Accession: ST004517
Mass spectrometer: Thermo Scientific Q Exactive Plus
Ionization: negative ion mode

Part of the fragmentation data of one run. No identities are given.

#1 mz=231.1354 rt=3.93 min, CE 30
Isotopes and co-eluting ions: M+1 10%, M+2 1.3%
1) 69.0575;585
2) 86.0793;323
3) 99.9258;635
4) 115.9209;434
5) 151.0404;999
6) 175.9417;690

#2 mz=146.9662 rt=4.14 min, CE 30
1) 61.9884;999
2) 87.9252;51
3) 102.9488;140
4) 102.9753;37
5) 129.0191;40

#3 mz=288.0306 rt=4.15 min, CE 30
1) 87.9254;416
2) 103.9203;166
3) 105.9361;98
4) 123.9465;259
5) 149.0278;120
6) 172.9908;276
7) 203.9729;103
8) 229.0171;568
9) 244.0405;999
10) 288.0304;765

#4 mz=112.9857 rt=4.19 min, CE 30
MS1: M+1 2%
1) 50.0123;954
2) 52.3669;999
3) 63.8891;966
4) 64.9166;947
5) 94.1858;995
6) 101.1622;999

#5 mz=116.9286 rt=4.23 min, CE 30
1) 74.3409;999
2) 89.1032;959

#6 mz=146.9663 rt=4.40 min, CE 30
1) 58.9592;34
2) 61.9884;999
3) 87.9257;48
4) 102.9488;146
5) 129.0188;37

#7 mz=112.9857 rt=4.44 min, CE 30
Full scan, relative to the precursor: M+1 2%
1) 85.4804;999

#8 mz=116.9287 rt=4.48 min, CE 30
1) 52.1633;406
2) 57.8158;408
3) 69.1576;999
4) 69.1609;552
5) 73.1767;375
6) 76.4746;463
7) 80.8078;484
8) 95.7225;425
9) 97.4378;513

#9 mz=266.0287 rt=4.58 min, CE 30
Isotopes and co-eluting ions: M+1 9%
1) 61.9884;999
2) 115.0036;64
3) 135.0452;66
4) 151.0515;274
5) 163.0404;137
6) 181.0506;484
7) 204.9690;39
8) 208.0907;47
9) 223.0729;84
10) 266.0287;184

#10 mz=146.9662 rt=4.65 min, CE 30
1) 61.9884;999
2) 87.9254;67
3) 101.9542;32
4) 102.9490;156
5) 123.9464;60

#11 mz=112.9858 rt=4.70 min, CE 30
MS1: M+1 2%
1) 51.6755;772
2) 57.9450;685
3) 97.4431;999

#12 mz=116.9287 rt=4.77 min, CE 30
1) 50.4827;684
2) 51.4759;607
3) 57.6923;623
4) 70.6271;999
5) 72.9763;611
6) 77.1552;730
7) 85.1080;757
8) 113.3044;581

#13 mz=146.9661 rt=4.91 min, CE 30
1) 61.9884;999
2) 87.9252;58
3) 100.9229;33
4) 102.9489;222
5) 123.9463;52

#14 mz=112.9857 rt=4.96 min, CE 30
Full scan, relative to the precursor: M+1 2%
1) 50.7131;987
2) 57.3612;999
3) 58.3445;913
4) 58.9275;947
5) 60.3502;896
6) 63.7295;950
7) 64.6416;885

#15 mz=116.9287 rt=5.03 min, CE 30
1) 50.8587;819
2) 53.1897;999
3) 59.4673;867
4) 64.2017;816
5) 77.9990;786
6) 87.8004;939
7) 106.0195;844

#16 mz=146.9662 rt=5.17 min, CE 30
1) 61.9884;999
2) 82.9267;27
3) 87.9252;55
4) 102.9488;191
5) 123.9464;61

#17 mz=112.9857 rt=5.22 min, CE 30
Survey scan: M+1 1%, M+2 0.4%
1) 57.8860;968
2) 59.5490;940
3) 74.9257;968
4) 80.2573;999

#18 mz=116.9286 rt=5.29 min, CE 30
1) 58.9225;934
2) 59.0853;932
3) 61.7711;920
4) 62.6524;999

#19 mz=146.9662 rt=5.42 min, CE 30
1) 61.9884;999
2) 87.9254;30
3) 102.9487;138
4) 123.9470;35

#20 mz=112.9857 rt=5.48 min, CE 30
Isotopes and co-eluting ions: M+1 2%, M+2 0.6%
1) 77.3983;963
2) 78.8844;937
3) 80.1113;999

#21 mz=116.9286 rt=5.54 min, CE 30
1) 50.2466;933
2) 51.6737;878
3) 73.3743;999
4) 78.7487;941

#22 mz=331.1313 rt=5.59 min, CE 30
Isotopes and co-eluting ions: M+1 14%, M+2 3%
1) 61.9884;999
2) 127.0517;34
3) 145.0620;539
4) 194.9918;23
5) 268.1355;552
6) 269.1406;41
7) 272.7028;26

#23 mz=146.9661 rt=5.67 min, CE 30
1) 61.9883;999
2) 63.0579;19
3) 66.0724;22
4) 67.0448;21
5) 86.9514;23
6) 87.9253;36
7) 102.9484;116
8) 123.9464;34
9) 130.0470;22

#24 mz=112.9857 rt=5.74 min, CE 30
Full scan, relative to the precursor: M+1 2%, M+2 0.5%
1) 52.1476;868
2) 56.8360;855
3) 59.3088;892
4) 64.7043;916
5) 79.1074;986
6) 88.6920;823
7) 89.3275;876
8) 106.1881;999

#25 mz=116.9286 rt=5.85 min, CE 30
1) 58.4363;950
2) 81.9533;967
3) 109.9441;999

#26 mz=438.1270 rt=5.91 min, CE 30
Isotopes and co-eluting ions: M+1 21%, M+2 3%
1) 61.9883;999

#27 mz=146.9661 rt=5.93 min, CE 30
1) 58.9590;26
2) 61.9884;999
3) 87.9250;47
4) 102.9485;131
5) 123.9469;50

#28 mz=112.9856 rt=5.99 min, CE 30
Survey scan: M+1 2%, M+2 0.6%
1) 60.8204;996
2) 75.3618;999

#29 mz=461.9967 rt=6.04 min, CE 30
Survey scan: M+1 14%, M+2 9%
1) 61.9883;999
2) 63.9924;26
3) 68.0036;65
4) 68.0075;16
5) 192.7881;13
6) 235.9867;13
7) 253.0787;12
8) 394.9964;11
9) 461.9954;27

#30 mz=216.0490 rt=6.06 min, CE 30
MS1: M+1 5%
1) 61.9883;999
2) 116.0502;47
3) 124.8913;48
4) 131.0712;212
5) 144.0092;54
6) 144.0452;225
7) 159.9364;29
8) 172.0408;45
9) 188.8950;53
10) 216.0492;83

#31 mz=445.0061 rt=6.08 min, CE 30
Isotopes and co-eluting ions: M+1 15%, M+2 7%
1) 67.8879;172
2) 67.8919;328
3) 73.1074;67
4) 160.8685;62
5) 257.1662;69
6) 258.1355;64
7) 361.0265;72
8) 363.0257;69
9) 399.0012;999

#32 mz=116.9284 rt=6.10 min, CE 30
1) 68.0475;614
2) 68.0503;999
3) 68.0533;921
4) 68.0565;547
5) 98.1106;517

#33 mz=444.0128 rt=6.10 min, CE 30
1) 68.0766;701
2) 80.0197;104
3) 105.8767;106
4) 125.8720;108
5) 362.0319;205
6) 398.0069;999
7) 399.0030;947

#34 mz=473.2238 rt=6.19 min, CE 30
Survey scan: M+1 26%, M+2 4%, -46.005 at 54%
1) 67.9810;999
2) 67.9850;375
3) 261.7226;195
4) 385.8946;191
5) 473.2261;216

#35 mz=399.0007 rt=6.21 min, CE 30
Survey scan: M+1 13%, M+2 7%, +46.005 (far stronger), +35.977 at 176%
1) 70.9898;26
2) 117.0729;20
3) 361.0286;123
4) 363.0249;75
5) 399.0017;999

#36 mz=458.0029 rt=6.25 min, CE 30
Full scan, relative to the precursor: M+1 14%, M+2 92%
1) 61.9884;999
2) 68.0161;11
3) 458.0020;20

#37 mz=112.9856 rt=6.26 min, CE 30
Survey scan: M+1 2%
1) 51.0512;985
2) 63.9007;850
3) 75.9705;999

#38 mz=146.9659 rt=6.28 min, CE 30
1) 61.9883;999
2) 73.9282;31
3) 87.9251;60
4) 102.9484;152
5) 103.1275;28
6) 123.9462;36

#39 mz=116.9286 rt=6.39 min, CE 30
1) 50.5054;896
2) 51.6855;999
3) 75.6162;910
4) 89.3145;969
5) 90.1287;820

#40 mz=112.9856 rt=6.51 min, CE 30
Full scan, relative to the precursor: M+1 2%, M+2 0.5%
1) 63.2528;912
2) 66.3139;939
3) 70.5737;999

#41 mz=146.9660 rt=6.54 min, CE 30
1) 61.9883;999
2) 68.9931;47
3) 72.9248;18
4) 78.0471;19
5) 87.9252;25
6) 102.9487;103

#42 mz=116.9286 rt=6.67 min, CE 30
1) 71.8276;830
2) 97.4407;943
3) 105.4494;853
4) 112.6348;999

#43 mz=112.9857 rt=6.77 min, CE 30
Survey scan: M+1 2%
1) 50.7042;224
2) 61.7768;179
3) 68.4657;999
4) 77.9505;195
5) 97.4415;418

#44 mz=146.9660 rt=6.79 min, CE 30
1) 58.9590;22
2) 61.9883;999
3) 87.9252;44
4) 90.9329;22
5) 102.9488;149
6) 102.9544;23
7) 119.0503;29
8) 123.9465;62

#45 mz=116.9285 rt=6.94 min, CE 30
1) 50.5561;801
2) 51.6533;786
3) 57.0201;967
4) 103.3632;907
5) 105.1358;846
6) 105.5158;999

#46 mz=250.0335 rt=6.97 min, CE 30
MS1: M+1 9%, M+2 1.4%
1) 61.9883;999
2) 68.8943;45
3) 68.8975;24
4) 147.0449;111
5) 165.0555;354
6) 250.0328;130

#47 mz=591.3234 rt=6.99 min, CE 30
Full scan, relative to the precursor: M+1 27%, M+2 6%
1) 50.0674;823
2) 61.9884;824
3) 120.9030;999
4) 427.6701;969

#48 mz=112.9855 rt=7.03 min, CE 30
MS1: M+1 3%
1) 50.7182;292
2) 68.7856;467
3) 68.7890;999
4) 97.4392;643
5) 107.7055;289

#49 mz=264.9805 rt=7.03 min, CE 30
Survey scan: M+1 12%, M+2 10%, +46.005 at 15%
1) 87.9249;111
2) 103.9199;62
3) 115.9207;45
4) 119.0500;45
5) 149.0049;33
6) 177.0015;31
7) 192.9951;58
8) 220.9904;999
9) 221.0119;49
10) 264.9802;38

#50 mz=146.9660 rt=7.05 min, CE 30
1) 57.9533;18
2) 61.9883;999
3) 87.9254;30
4) 102.9485;101

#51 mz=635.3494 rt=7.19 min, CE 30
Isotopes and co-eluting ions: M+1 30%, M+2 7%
1) 61.9883;999
2) 149.1862;451
3) 154.1899;467
4) 322.7327;547

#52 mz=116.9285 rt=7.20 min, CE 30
1) 60.3477;955
2) 92.1930;999
3) 94.4310;882
4) 104.4563;990
5) 111.5316;988

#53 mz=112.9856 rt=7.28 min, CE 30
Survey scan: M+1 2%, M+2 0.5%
1) 51.7381;328
2) 57.5948;287
3) 68.5456;999
4) 84.4686;274
5) 97.4415;565

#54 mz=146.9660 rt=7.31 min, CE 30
1) 58.9590;24
2) 61.9883;999
3) 87.9255;23
4) 99.1167;17
5) 102.9485;133
6) 123.9462;40
7) 141.0596;18

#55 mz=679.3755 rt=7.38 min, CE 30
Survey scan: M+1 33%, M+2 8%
1) 61.9882;999
2) 195.8514;287
3) 260.7401;287
4) 379.0081;317
5) 529.7242;275

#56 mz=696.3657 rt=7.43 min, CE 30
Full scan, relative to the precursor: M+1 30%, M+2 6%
1) 61.9883;999
2) 123.9228;11
3) 503.8749;12

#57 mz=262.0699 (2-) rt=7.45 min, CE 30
1) 60.5976;9
2) 68.8008;10
3) 68.8042;31
4) 78.0987;11
5) 96.9599;211
6) 97.4380;15
7) 204.0667;31
8) 262.0695;999
9) 404.2039;9
10) 427.1791;30

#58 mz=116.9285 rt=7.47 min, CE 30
1) 52.7719;834
2) 64.2832;777
3) 65.3608;830
4) 73.7105;999
5) 112.5950;829

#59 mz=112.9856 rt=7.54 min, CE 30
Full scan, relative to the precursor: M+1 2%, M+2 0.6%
1) 51.7956;903
2) 57.3337;941
3) 70.9401;933
4) 88.7377;874
5) 89.8266;999

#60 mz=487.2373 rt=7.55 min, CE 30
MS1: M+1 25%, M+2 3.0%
1) 53.0540;10
2) 68.9350;25
3) 68.9385;22
4) 126.8330;11
5) 182.0425;11
6) 193.1221;11
7) 487.2368;999

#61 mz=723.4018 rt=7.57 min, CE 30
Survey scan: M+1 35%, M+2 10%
1) 58.0741;227
2) 61.9882;999
3) 91.0110;243
4) 113.8948;237
5) 121.0217;290
6) 138.8540;244
7) 404.4354;278
8) 434.2920;284
9) 692.6591;272

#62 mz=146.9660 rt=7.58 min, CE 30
1) 61.9883;999
2) 63.0883;19
3) 87.9253;44
4) 102.9486;174
5) 123.9461;33

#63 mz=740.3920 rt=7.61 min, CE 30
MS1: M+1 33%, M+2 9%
1) 61.9883;999

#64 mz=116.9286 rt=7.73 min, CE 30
1) 51.0725;769
2) 62.8084;772
3) 64.3361;822
4) 72.8505;906
5) 84.7311;878
6) 101.8223;999

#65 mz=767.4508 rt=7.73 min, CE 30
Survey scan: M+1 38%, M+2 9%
1) 61.9882;999
2) 90.9399;227
3) 92.9917;278
4) 272.2287;217
5) 652.6223;296

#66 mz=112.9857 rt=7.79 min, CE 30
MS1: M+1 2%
1) 60.0591;832
2) 69.2465;861
3) 90.4119;999

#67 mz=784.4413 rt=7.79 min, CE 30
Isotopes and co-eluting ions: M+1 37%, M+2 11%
1) 61.9883;999
2) 772.6708;13

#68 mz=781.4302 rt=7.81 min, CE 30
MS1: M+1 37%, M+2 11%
1) 61.9881;252
2) 64.4317;205
3) 68.0993;999
4) 75.4160;198
5) 85.5948;208
6) 97.4365;348
7) 97.4428;415
8) 135.3745;224
9) 276.5348;224
10) 772.6411;280

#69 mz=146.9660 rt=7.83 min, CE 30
1) 61.9883;999
2) 87.9252;62
3) 102.9490;104
4) 123.9464;33
5) 146.9664;22

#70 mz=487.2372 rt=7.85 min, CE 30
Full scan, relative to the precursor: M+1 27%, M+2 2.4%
1) 61.9882;7
2) 67.9480;33
3) 67.9521;12
4) 128.1379;6
5) 132.1265;5
6) 275.7610;6
7) 487.2367;999

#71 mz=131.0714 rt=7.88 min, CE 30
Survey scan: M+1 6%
1) 54.6077;999
2) 59.1372;800
3) 63.1421;754
4) 67.0802;987

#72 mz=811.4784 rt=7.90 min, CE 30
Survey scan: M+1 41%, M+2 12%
1) 59.9027;462
2) 61.9882;999
3) 325.8955;540
4) 414.8831;662
5) 551.4661;566
6) 696.2497;638
7) 771.9235;687
8) 772.2162;659

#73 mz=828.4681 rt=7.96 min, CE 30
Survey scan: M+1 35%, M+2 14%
1) 61.9883;999
2) 79.0185;11
3) 84.0323;13
4) 199.9226;12
5) 278.7038;14
6) 336.1721;12
7) 756.8784;13

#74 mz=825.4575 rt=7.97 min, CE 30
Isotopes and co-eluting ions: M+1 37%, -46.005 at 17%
1) 101.9455;813
2) 118.9689;868
3) 227.8291;829
4) 296.0494;888
5) 405.9113;999
6) 425.9806;995

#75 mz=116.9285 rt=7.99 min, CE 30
1) 51.1978;828
2) 74.1627;834
3) 90.9977;999

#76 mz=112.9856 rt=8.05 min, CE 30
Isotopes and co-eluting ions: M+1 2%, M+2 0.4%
1) 54.3856;854
2) 57.2556;842
3) 75.1742;756
4) 81.9758;999

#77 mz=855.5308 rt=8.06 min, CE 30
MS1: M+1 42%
1) 61.9884;999
2) 62.8934;496
3) 111.9677;528
4) 124.0677;567
5) 321.1598;479
6) 392.9857;557
7) 670.4553;664
8) 700.2089;655
9) 772.2565;717

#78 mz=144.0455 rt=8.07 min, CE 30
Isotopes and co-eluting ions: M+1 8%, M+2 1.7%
1) 56.8079;23
2) 70.3998;20
3) 88.6483;21
4) 97.4377;125
5) 144.0454;999

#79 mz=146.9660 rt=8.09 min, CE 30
1) 61.9883;999
2) 85.9326;20
3) 87.9252;64
4) 102.9485;123
5) 123.9463;41

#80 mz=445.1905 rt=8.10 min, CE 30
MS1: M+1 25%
1) 55.0031;6
2) 68.0379;47
3) 96.9600;388
4) 112.0518;6
5) 142.0255;14
6) 199.9351;7
7) 205.8015;6
8) 445.1898;999

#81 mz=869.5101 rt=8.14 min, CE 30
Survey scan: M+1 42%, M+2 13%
1) 394.0789;999
2) 399.9812;757
3) 438.2304;898
4) 576.7224;834
5) 843.5472;976

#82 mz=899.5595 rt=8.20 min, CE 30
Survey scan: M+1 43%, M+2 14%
1) 103.0796;603
2) 444.0154;999
3) 615.4963;813
4) 658.0316;807
5) 672.3764;758
6) 712.5488;649
7) 720.4626;675

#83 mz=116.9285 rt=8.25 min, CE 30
1) 59.9965;871
2) 63.5553;841
3) 73.8584;999
4) 74.5335;881

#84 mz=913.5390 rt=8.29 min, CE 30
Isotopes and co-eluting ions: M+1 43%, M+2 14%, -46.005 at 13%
1) 67.8815;999
2) 67.8843;612
3) 117.0545;432
4) 135.8239;401
5) 138.1498;422
6) 172.9159;390
7) 173.0520;368
8) 256.7380;420
9) 375.4266;490
10) 575.6282;570

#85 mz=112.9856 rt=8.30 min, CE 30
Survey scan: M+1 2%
1) 50.7480;809
2) 53.1665;913
3) 72.0795;980
4) 85.8655;812
5) 87.1699;999

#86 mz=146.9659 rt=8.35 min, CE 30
1) 61.9883;999
2) 86.0190;16
3) 87.9253;47
4) 97.1063;15
5) 102.9487;121
6) 107.0143;20
7) 123.9461;23
8) 126.9873;17

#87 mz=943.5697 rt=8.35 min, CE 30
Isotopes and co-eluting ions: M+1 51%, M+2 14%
1) 75.8739;781
2) 213.2542;814
3) 366.8356;840
4) 517.7769;999

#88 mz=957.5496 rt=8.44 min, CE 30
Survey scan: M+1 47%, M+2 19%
1) 94.4903;136
2) 95.2476;123
3) 97.4404;999
4) 115.9809;114
5) 125.8030;136
6) 444.6693;145
7) 470.9834;129

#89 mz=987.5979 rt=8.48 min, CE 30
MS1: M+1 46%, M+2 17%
1) 228.8341;788
2) 295.2585;822
3) 322.9590;822
4) 424.4492;879
5) 469.7418;864
6) 625.3809;885
7) 791.2489;999
8) 829.0572;907
9) 928.0082;958

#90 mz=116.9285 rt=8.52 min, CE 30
1) 59.0186;858
2) 59.3989;860
3) 60.9683;922
4) 70.6252;999

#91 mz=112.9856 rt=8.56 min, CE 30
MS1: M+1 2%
1) 50.4266;894
2) 61.0682;829
3) 61.8914;999
4) 65.3299;881
5) 80.4946;890
6) 105.0102;875

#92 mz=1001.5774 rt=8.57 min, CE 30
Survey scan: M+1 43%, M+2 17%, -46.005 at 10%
1) 87.7657;831
2) 175.2208;776
3) 181.4817;837
4) 232.7865;783
5) 902.2698;999

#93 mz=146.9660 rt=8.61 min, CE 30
1) 61.9883;999
2) 62.0732;16
3) 68.0786;98
4) 87.9252;52
5) 102.9487;105
6) 123.9461;20
7) 127.8981;16
8) 146.9673;16

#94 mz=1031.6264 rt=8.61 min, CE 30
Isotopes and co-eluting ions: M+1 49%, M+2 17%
1) 97.4354;479
2) 97.4415;999
3) 127.7015;300

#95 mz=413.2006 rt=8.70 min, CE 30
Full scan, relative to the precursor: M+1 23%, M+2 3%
1) 59.0187;8
2) 61.9881;10
3) 96.9599;315
4) 111.0198;11
5) 112.0035;13
6) 138.0195;10
7) 154.0707;10
8) 302.1640;8
9) 378.9150;8
10) 413.2003;999

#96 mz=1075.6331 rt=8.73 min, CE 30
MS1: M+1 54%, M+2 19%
1) 247.1871;721
2) 397.1352;814
3) 694.0983;811
4) 701.9512;829
5) 789.8990;999

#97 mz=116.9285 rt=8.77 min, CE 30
1) 50.0646;806
2) 63.0351;880
3) 63.0591;999
4) 70.0170;748
5) 87.9308;800
6) 96.0584;816
7) 96.9530;779
8) 101.9280;758
9) 109.8611;866
10) 112.0045;855

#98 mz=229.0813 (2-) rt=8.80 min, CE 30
1) 69.0703;31
2) 72.9928;54
3) 75.0085;46
4) 96.9600;125
5) 97.4384;23
6) 193.1174;19
7) 229.0807;999
8) 383.1525;194
9) 384.1539;45
10) 413.1642;34

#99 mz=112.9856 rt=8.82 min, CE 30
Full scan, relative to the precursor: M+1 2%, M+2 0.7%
1) 54.2953;976
2) 55.4789;684
3) 55.5857;903
4) 58.2251;716
5) 58.2284;664
6) 59.7031;701
7) 78.1533;697
8) 79.6867;999
9) 80.9504;732

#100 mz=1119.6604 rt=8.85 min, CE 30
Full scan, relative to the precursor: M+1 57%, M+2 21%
1) 86.4551;461
2) 97.4376;999
3) 97.4431;613
4) 156.7840;454
5) 187.3806;488
6) 202.4368;505
7) 308.5994;500
8) 335.9276;461
9) 421.4177;458
10) 445.8286;512
